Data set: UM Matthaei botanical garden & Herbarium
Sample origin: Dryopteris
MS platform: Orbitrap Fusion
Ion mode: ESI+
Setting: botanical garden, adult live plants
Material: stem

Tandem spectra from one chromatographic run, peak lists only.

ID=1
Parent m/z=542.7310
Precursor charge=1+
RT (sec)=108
No.;mz;Rel. Int. (%)
1;122.9245;56
2;206.8856;100
3;290.8470;23

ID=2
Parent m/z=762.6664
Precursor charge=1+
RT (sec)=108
No.;mz;Rel. Int. (%)
1;122.9246;64
2;149.1430;6
3;190.9110;23
4;206.8855;100
5;274.8730;84
6;290.8465;94
7;358.8322;16
8;504.3834;5
9;746.1954;6
10;746.3022;6

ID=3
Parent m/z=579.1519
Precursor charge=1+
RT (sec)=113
No.;mz;Rel. Int. (%)
1;82.9027;4
2;229.0489;7
3;301.0690;5
4;331.0825;4
5;334.8967;16
6;373.0892;17
7;391.1006;15
8;399.0859;10
9;417.0970;36
10;423.0373;6
11;435.3383;4
12;561.1409;7
13;573.1624;4
14;579.1512;100

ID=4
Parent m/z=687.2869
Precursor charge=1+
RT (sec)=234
No.;mz;Rel. Int. (%)
1;194.0863;5
2;388.1490;19
3;396.1558;10
4;414.1657;31
5;432.1750;58
6;583.2362;9
7;642.2626;8
8;642.4291;5
9;643.2602;15
10;645.4194;6
11;687.2870;100

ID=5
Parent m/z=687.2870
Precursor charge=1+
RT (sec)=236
No.;mz;Rel. Int. (%)
1;370.1396;8
2;388.1495;25
3;396.1551;9
4;414.1654;32
5;432.1758;73
6;484.1720;4
7;539.2156;3
8;565.2281;3
9;580.2577;3
10;583.2397;11
11;642.2635;7
12;643.2603;12
13;669.2731;8
14;687.2859;100

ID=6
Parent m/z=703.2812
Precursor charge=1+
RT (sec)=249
No.;mz;Rel. Int. (%)
1;78.0868;3
2;345.9552;3
3;386.1347;6
4;399.3184;3
5;404.1445;31
6;412.1496;10
7;430.1609;38
8;448.1702;100
9;506.0285;3
10;703.2806;13

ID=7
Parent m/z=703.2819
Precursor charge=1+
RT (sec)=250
No.;mz;Rel. Int. (%)
1;217.0659;4
2;386.1353;13
3;404.1443;95
4;412.1504;8
5;416.9431;5
6;430.1591;27
7;448.1715;100
8;641.2446;4
9;659.2542;12
10;703.2817;12

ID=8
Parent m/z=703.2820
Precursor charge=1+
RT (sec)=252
No.;mz;Rel. Int. (%)
1;386.1337;15
2;404.1450;87
3;412.1499;9
4;430.1598;25
5;448.1707;100
6;528.8552;7
7;589.8425;7
8;638.5702;8
9;659.2562;12
10;703.2742;18

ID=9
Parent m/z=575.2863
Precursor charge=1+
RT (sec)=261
No.;mz;Rel. Int. (%)
1;198.0521;5
2;334.7512;7
3;334.7840;9
4;334.8173;6
5;408.1931;25
6;413.1206;7
7;438.2016;18
8;518.8940;6
9;545.2762;74
10;575.2861;100

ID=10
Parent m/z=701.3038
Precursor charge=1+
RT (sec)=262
No.;mz;Rel. Int. (%)
1;64.9659;4
2;82.9184;6
3;86.9658;4
4;171.1195;5
5;178.1187;5
6;295.2373;6
7;396.1554;11
8;402.1667;22
9;428.1816;8
10;446.1980;46
11;597.2553;10
12;657.2773;19
13;701.3015;100

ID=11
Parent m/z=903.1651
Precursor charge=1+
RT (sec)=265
No.;mz;Rel. Int. (%)
1;369.0267;54
2;387.0384;100
3;399.0379;33
4;405.0491;18
5;411.0391;16
6;417.0498;20
7;429.0483;31
8;435.0421;10
9;471.0586;30
10;489.0686;46
11;663.0807;93
12;681.0894;15
13;693.0909;8
14;783.1213;22

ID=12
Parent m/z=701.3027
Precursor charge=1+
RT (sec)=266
No.;mz;Rel. Int. (%)
1;134.0832;6
2;396.1566;6
3;402.1653;38
4;414.1632;11
5;428.1802;16
6;443.0176;6
7;446.1940;72
8;515.2064;7
9;579.2443;7
10;597.2539;11
11;656.2775;9
12;657.2718;23
13;683.2931;11
14;701.2980;100

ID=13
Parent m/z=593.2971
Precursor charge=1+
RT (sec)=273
No.;mz;Rel. Int. (%)
1;213.0304;3
2;261.0863;4
3;287.1025;6
4;382.2114;6
5;398.1705;4
6;408.1908;49
7;424.1880;6
8;438.2019;52
9;534.4017;3
10;535.6281;3
11;545.2754;5
12;563.2851;55
13;575.2817;18
14;593.2964;100

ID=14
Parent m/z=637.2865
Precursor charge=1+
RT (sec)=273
No.;mz;Rel. Int. (%)
1;82.9086;3
2;83.9019;3
3;113.9942;3
4;193.1149;3
5;334.7715;8
6;334.8097;8
7;352.0605;4
8;398.1679;5
9;424.0397;3
10;446.9648;4
11;452.1815;37
12;482.1928;30
13;607.2766;60
14;637.2869;100

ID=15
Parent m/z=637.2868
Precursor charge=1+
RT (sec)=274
No.;mz;Rel. Int. (%)
1;406.1761;2
2;408.1906;2
3;452.1808;38
4;482.1912;25
5;545.2745;1
6;561.2718;2
7;589.2585;1
8;607.2751;61
9;637.2854;100

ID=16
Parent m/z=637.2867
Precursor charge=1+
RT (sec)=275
No.;mz;Rel. Int. (%)
1;164.0704;1
2;180.1025;1
3;287.0542;3
4;404.1168;1
5;406.1746;1
6;408.1919;3
7;452.1809;39
8;468.1790;2
9;477.2860;1
10;482.1918;24
11;557.2730;1
12;607.2755;50
13;637.2858;100

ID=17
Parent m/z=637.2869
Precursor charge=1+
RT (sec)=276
No.;mz;Rel. Int. (%)
1;182.2287;5
2;260.9646;5
3;295.0387;5
4;305.1147;6
5;334.7924;12
6;334.8283;6
7;366.2759;5
8;452.1803;65
9;453.7739;5
10;482.1909;78
11;589.2672;12
12;607.2735;27
13;619.2786;21
14;637.2864;100

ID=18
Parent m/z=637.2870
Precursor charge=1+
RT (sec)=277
No.;mz;Rel. Int. (%)
1;96.8824;4
2;235.1077;15
3;305.1120;16
4;308.7072;5
5;368.4552;4
6;398.1695;15
7;408.1860;7
8;452.1813;82
9;468.1743;7
10;482.1923;100
11;589.2648;14
12;607.2698;28
13;619.2754;30
14;637.2862;94

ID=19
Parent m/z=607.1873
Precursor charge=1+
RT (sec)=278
No.;mz;Rel. Int. (%)
1;263.0911;20
2;275.0906;17
3;287.0919;30
4;305.1010;36
5;311.0897;22
6;317.1029;20
7;329.1026;51
8;353.1010;24
9;371.1141;27
10;383.1154;16
11;413.1204;16
12;438.2068;23
13;452.1817;100
14;531.1534;18

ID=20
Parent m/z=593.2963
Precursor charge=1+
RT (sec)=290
No.;mz;Rel. Int. (%)
1;196.1334;2
2;261.0865;5
3;287.1023;7
4;382.2124;5
5;398.1683;12
6;408.1906;33
7;412.2235;8
8;424.1867;7
9;438.2015;100
10;511.9449;2
11;524.9940;2
12;593.2940;10

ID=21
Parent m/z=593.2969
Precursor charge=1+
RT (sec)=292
No.;mz;Rel. Int. (%)
1;123.0459;2
2;220.1702;3
3;261.0863;7
4;287.1017;16
5;300.0227;2
6;334.7979;4
7;334.8355;6
8;345.1316;3
9;375.1425;3
10;398.1706;12
11;408.1919;40
12;424.1878;13
13;438.2016;100
14;593.2939;4

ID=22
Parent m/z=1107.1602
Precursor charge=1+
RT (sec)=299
No.;mz;Rel. Int. (%)
1;361.0210;29
2;403.0353;11
3;469.0445;7
4;471.0912;6
5;487.0537;22
6;505.0637;7
7;511.0518;34
8;513.1011;16
9;529.0654;16
10;547.0733;7
11;557.0890;100
12;573.0833;14
13;611.0500;10
14;815.1124;20

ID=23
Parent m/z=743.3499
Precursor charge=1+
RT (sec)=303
No.;mz;Rel. Int. (%)
1;82.9068;9
2;334.7600;27
3;370.1340;11
4;396.1538;14
5;414.1666;30
6;422.8613;9
7;424.1357;9
8;444.2147;37
9;470.2315;11
10;488.2383;92
11;583.6039;9
12;639.2999;20
13;669.2689;9
14;743.3511;100

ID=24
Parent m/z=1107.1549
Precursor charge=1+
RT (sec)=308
No.;mz;Rel. Int. (%)
1;361.0225;83
2;379.0329;18
3;385.0226;16
4;399.0403;16
5;403.0318;39
6;413.0179;17
7;487.0547;82
8;505.0637;21
9;529.0648;41
10;547.0748;85
11;565.0863;39
12;611.0431;35
13;629.0631;28
14;815.1126;100

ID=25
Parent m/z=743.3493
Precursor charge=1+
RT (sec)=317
No.;mz;Rel. Int. (%)
1;370.1389;5
2;396.1555;9
3;414.1657;18
4;444.2123;25
5;470.2288;16
6;488.2383;75
7;621.2920;3
8;636.3249;3
9;639.3079;9
10;669.2703;3
11;698.3263;6
12;699.3209;10
13;725.3360;5
14;743.3484;100

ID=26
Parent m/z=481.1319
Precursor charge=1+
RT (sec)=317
No.;mz;Rel. Int. (%)
1;82.9207;9
2;137.0599;15
3;167.0704;16
4;211.9249;8
5;227.0518;16
6;233.0777;23
7;271.0421;43
8;276.7403;7
9;319.1485;8
10;333.9921;8
11;334.8346;17
12;395.1291;8
13;437.1429;18
14;481.1310;100

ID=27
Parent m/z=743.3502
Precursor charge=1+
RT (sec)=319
No.;mz;Rel. Int. (%)
1;86.9869;5
2;171.1012;4
3;212.9660;4
4;396.1549;11
5;414.1659;21
6;444.2110;34
7;470.2285;11
8;488.2383;81
9;496.2084;6
10;583.2812;5
11;639.3032;11
12;669.2802;8
13;699.3167;14
14;743.3485;100

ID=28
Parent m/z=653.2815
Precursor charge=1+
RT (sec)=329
No.;mz;Rel. Int. (%)
1;64.9282;3
2;100.0723;3
3;220.2186;3
4;277.0815;56
5;317.8404;4
6;334.8145;7
7;334.8550;11
8;334.9281;4
9;351.7451;3
10;414.1653;100
11;498.1884;7
12;573.2677;4
13;635.2723;8
14;653.2850;6

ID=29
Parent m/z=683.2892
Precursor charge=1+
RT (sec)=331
No.;mz;Rel. Int. (%)
1;82.9220;4
2;98.0099;4
3;225.1065;4
4;334.8294;6
5;334.8667;14
6;521.2350;100
7;579.0988;4
8;670.4526;5
9;683.2890;56

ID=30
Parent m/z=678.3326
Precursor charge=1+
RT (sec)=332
No.;mz;Rel. Int. (%)
1;85.0294;2
2;105.1109;2
3;111.9825;2
4;132.0815;2
5;136.0927;2
6;145.0489;3
7;167.0701;100
8;184.0725;15
9;337.2001;13
10;439.4470;3
11;673.9855;3
